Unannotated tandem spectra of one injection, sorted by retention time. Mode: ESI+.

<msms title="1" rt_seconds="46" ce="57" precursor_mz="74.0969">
<mz_array>56.0500 57.0341 57.0705 74.0970</mz_array>
<intensity_array>111 53 108 10000</intensity_array>
</msms>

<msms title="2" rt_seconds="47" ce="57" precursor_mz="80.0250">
<mz_array>62.0106 62.0146 62.9905 63.0185 63.0224 63.9983 64.9977 65.0017 80.0251</mz_array>
<intensity_array>959 2791 224 259 806 6240 4214 5312 10000</intensity_array>
</msms>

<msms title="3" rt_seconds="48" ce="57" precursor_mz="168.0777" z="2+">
<mz_array>56.0501 58.0658 67.0549 68.0503 71.0735 98.0966 99.0922 101.1077 110.0714 122.0600 138.0663 150.0550 153.0899 158.0408 168.0779 177.0835 183.0420 208.0364 215.0413 235.0476 237.0635 251.0692 253.0578 254.0633 264.0750 265.0835 278.0897 279.0945</mz_array>
<intensity_array>369 1256 141 248 358 553 169 2432 154 630 283 1058 745 387 10000 165 490 525 200 959 397 247 984 159 403 229 850 149</intensity_array>
</msms>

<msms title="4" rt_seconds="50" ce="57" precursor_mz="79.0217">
<mz_array>61.0113 62.0191 62.9906 63.9984 79.0218</mz_array>
<intensity_array>2236 755 336 10000 9170</intensity_array>
</msms>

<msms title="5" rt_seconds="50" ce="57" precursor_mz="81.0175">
<mz_array>63.0071 64.0149 64.9863 65.9941 81.0175</mz_array>
<intensity_array>2424 694 359 10000 9585</intensity_array>
</msms>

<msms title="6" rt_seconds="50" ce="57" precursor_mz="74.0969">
<mz_array>56.0501 57.0340 57.0705 74.0970</mz_array>
<intensity_array>124 71 136 10000</intensity_array>
</msms>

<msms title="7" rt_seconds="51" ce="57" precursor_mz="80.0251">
<mz_array>62.0106 62.0145 62.9904 63.0184 63.0223 63.9983 64.9976 65.0016 80.0250</mz_array>
<intensity_array>912 2529 195 263 799 5986 4180 5029 10000</intensity_array>
</msms>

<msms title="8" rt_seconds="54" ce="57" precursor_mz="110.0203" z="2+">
<mz_array>52.1794 54.7202 61.4025 67.0422 69.0455 72.9378 82.0658 86.6799 87.0046 90.9482 96.0100 100.0811 113.9643 119.0422 131.9742 201.6348</mz_array>
<intensity_array>950 957 957 999 1002 1783 1171 926 10000 1028 1796 2019 3357 1083 3238 1014</intensity_array>
</msms>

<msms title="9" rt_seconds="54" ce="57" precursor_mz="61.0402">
<mz_array>61.0113 61.0402</mz_array>
<intensity_array>612 10000</intensity_array>
</msms>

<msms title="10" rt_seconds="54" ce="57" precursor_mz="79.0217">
<mz_array>61.0113 62.0191 62.9906 63.9983 79.0217</mz_array>
<intensity_array>2388 672 382 10000 9551</intensity_array>
</msms>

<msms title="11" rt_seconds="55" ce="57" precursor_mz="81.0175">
<mz_array>63.0071 64.0148 64.9862 65.9941 81.0175</mz_array>
<intensity_array>2432 782 408 10000 9673</intensity_array>
</msms>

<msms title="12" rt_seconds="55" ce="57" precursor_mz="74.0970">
<mz_array>56.0500 57.0342 57.0705 74.0970</mz_array>
<intensity_array>129 55 82 10000</intensity_array>
</msms>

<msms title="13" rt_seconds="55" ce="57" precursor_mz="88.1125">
<mz_array>57.0657 60.0814 70.0657 88.1126</mz_array>
<intensity_array>200 324 699 10000</intensity_array>
</msms>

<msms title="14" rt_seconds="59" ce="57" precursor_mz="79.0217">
<mz_array>61.0112 62.0190 62.9905 63.9983 79.0217</mz_array>
<intensity_array>2396 711 399 10000 9663</intensity_array>
</msms>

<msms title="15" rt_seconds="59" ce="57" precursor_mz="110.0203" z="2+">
<mz_array>50.0418 83.0687 87.0045 96.0096 100.0809 113.9636 130.5943 131.9746 177.4931 198.4867</mz_array>
<intensity_array>981 1115 10000 2079 1357 4272 1269 2101 1309 1290</intensity_array>
</msms>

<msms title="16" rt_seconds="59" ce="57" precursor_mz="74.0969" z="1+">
<mz_array>56.0502 57.0342 57.0705 74.0969</mz_array>
<intensity_array>119 67 188 10000</intensity_array>
</msms>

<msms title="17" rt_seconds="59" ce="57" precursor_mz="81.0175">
<mz_array>63.0070 64.0148 64.9862 65.9941 81.0175</mz_array>
<intensity_array>2338 678 348 9414 10000</intensity_array>
</msms>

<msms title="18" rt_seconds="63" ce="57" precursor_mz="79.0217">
<mz_array>61.0113 62.0191 62.9905 63.9983 79.0217</mz_array>
<intensity_array>2338 686 402 10000 9253</intensity_array>
</msms>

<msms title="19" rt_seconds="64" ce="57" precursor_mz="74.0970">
<mz_array>56.0500 57.0705 74.0970</mz_array>
<intensity_array>110 175 10000</intensity_array>
</msms>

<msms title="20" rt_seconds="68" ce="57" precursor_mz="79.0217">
<mz_array>61.0112 62.0190 62.9905 63.9983 79.0217</mz_array>
<intensity_array>2285 720 342 10000 9268</intensity_array>
</msms>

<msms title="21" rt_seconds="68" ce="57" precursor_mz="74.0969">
<mz_array>56.0501 57.0705 74.0969</mz_array>
<intensity_array>83 171 10000</intensity_array>
</msms>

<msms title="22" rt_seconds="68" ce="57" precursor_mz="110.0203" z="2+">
<mz_array>58.7433 62.1640 84.1774 87.0044 93.4308 96.0106 98.5124 106.8594 113.9641 116.5340 185.0385</mz_array>
<intensity_array>1261 1546 1241 10000 1549 1540 1769 1395 4421 1323 1482</intensity_array>
</msms>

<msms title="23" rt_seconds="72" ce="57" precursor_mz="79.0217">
<mz_array>61.0113 62.0191 62.9905 63.9983 79.0217</mz_array>
<intensity_array>2306 734 411 10000 8833</intensity_array>
</msms>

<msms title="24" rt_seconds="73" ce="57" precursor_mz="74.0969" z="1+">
<mz_array>56.0501 57.0705 74.0970</mz_array>
<intensity_array>117 140 10000</intensity_array>
</msms>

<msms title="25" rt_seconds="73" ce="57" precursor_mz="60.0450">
<mz_array>60.0450 60.0813</mz_array>
<intensity_array>10000 316</intensity_array>
</msms>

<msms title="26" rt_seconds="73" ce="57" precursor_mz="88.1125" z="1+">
<mz_array>60.0814 68.8875 70.0657 80.9094 88.1126</mz_array>
<intensity_array>341 232 542 199 10000</intensity_array>
</msms>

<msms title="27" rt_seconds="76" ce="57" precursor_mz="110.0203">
<mz_array>53.9571 65.0392 87.0044</mz_array>
<intensity_array>2330 2328 10000</intensity_array>
</msms>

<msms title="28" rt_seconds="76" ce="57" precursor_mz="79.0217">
<mz_array>61.0113 62.0191 62.9905 63.9983 79.0217</mz_array>
<intensity_array>2295 747 396 10000 9331</intensity_array>
</msms>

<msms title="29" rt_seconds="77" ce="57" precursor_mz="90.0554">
<mz_array>72.0815 72.9377 83.9926 90.0554</mz_array>
<intensity_array>9316 7222 5122 10000</intensity_array>
</msms>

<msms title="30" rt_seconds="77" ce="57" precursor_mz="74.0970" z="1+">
<mz_array>56.0501 57.0704 74.0970</mz_array>
<intensity_array>164 197 10000</intensity_array>
</msms>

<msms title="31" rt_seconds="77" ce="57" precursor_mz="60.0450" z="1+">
<mz_array>60.0450 60.0814</mz_array>
<intensity_array>10000 275</intensity_array>
</msms>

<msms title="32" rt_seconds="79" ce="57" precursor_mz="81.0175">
<mz_array>63.0071 64.0149 64.9864 65.9941 81.0175</mz_array>
<intensity_array>2537 769 385 9629 10000</intensity_array>
</msms>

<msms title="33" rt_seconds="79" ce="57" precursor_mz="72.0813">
<mz_array>53.0392 55.0548 56.0500 57.0579 72.0813</mz_array>
<intensity_array>524 10000 1039 4558 7891</intensity_array>
</msms>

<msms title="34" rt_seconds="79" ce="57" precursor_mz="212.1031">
<mz_array>70.0657 84.0449 94.0656 95.0497 97.0289 98.0606 110.0602 123.0681 125.0712 134.0605 141.0008 152.0712 153.0658 166.0859 166.1234 194.0814 195.0766</mz_array>
<intensity_array>6567 219 424 424 232 643 256 212 9580 353 213 638 1776 244 206 367 10000</intensity_array>
</msms>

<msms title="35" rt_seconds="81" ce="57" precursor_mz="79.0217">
<mz_array>61.0112 62.0191 62.9905 63.9983 79.0217</mz_array>
<intensity_array>2235 660 394 10000 9087</intensity_array>
</msms>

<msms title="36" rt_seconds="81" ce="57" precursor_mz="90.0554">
<mz_array>87.9156 90.0558</mz_array>
<intensity_array>6191 10000</intensity_array>
</msms>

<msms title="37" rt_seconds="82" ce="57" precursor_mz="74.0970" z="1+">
<mz_array>56.0501 57.0705 74.0970</mz_array>
<intensity_array>179 193 10000</intensity_array>
</msms>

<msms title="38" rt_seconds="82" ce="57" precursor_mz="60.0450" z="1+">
<mz_array>60.0450 60.0813</mz_array>
<intensity_array>10000 325</intensity_array>
</msms>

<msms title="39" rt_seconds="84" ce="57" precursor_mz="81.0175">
<mz_array>63.0071 64.0149 64.9863 65.9941 81.0176</mz_array>
<intensity_array>2487 667 330 10000 9927</intensity_array>
</msms>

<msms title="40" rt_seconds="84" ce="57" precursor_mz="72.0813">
<mz_array>53.0392 55.0549 56.0502 57.0579 72.0813</mz_array>
<intensity_array>522 10000 1415 4915 7646</intensity_array>
</msms>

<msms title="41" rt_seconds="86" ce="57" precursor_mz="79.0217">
<mz_array>61.0113 62.0191 62.9905 63.9983 79.0217</mz_array>
<intensity_array>2385 720 384 10000 9893</intensity_array>
</msms>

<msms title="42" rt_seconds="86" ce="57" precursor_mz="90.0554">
<mz_array>57.1914 71.2682 72.0819 90.0551</mz_array>
<intensity_array>5098 5996 6968 10000</intensity_array>
</msms>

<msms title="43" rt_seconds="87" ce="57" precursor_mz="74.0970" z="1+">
<mz_array>56.0501 57.0339 57.0705 58.0658 59.0736 74.0970</mz_array>
<intensity_array>131 62 164 675 455 10000</intensity_array>
</msms>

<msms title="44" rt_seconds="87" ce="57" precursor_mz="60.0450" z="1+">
<mz_array>60.0450 60.0814</mz_array>
<intensity_array>10000 410</intensity_array>
</msms>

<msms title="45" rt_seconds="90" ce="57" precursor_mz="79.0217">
<mz_array>61.0112 62.0191 62.9905 63.9983 79.0217</mz_array>
<intensity_array>2336 762 406 9961 10000</intensity_array>
</msms>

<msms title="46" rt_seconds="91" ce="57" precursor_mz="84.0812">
<mz_array>56.0500 57.0708 67.0548 82.0655 84.0812</mz_array>
<intensity_array>1150 97 310 429 10000</intensity_array>
</msms>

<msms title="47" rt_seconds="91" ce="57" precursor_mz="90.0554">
<mz_array>59.2617 59.9415 67.7380 72.0811 73.1797 90.0554</mz_array>
<intensity_array>5381 5225 5269 9922 5723 10000</intensity_array>
</msms>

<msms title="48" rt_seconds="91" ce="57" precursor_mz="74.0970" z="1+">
<mz_array>56.0501 57.0704 58.0657 59.0735 74.0970</mz_array>
<intensity_array>155 163 729 420 10000</intensity_array>
</msms>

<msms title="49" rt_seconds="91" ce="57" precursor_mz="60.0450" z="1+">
<mz_array>60.0450 60.0814</mz_array>
<intensity_array>10000 284</intensity_array>
</msms>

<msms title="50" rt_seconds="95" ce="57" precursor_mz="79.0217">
<mz_array>61.0112 62.0191 62.9905 63.9983 79.0217</mz_array>
<intensity_array>2256 727 418 10000 9487</intensity_array>
</msms>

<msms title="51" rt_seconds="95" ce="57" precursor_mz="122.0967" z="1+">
<mz_array>53.0391 79.0547 95.0495 103.0546 105.0452 105.0702 122.0966</mz_array>
<intensity_array>347 1387 835 815 339 10000 2744</intensity_array>
</msms>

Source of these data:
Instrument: Thermo Q Exactive HF hybrid Orbitrap
Medium: Brain Heart Infusion
Run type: medium control
Treatment: CGS12066Bdimaleate
Dose: 20 µM
Material: bacterial growth medium
This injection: sample source: bacterial growth media
Dataset: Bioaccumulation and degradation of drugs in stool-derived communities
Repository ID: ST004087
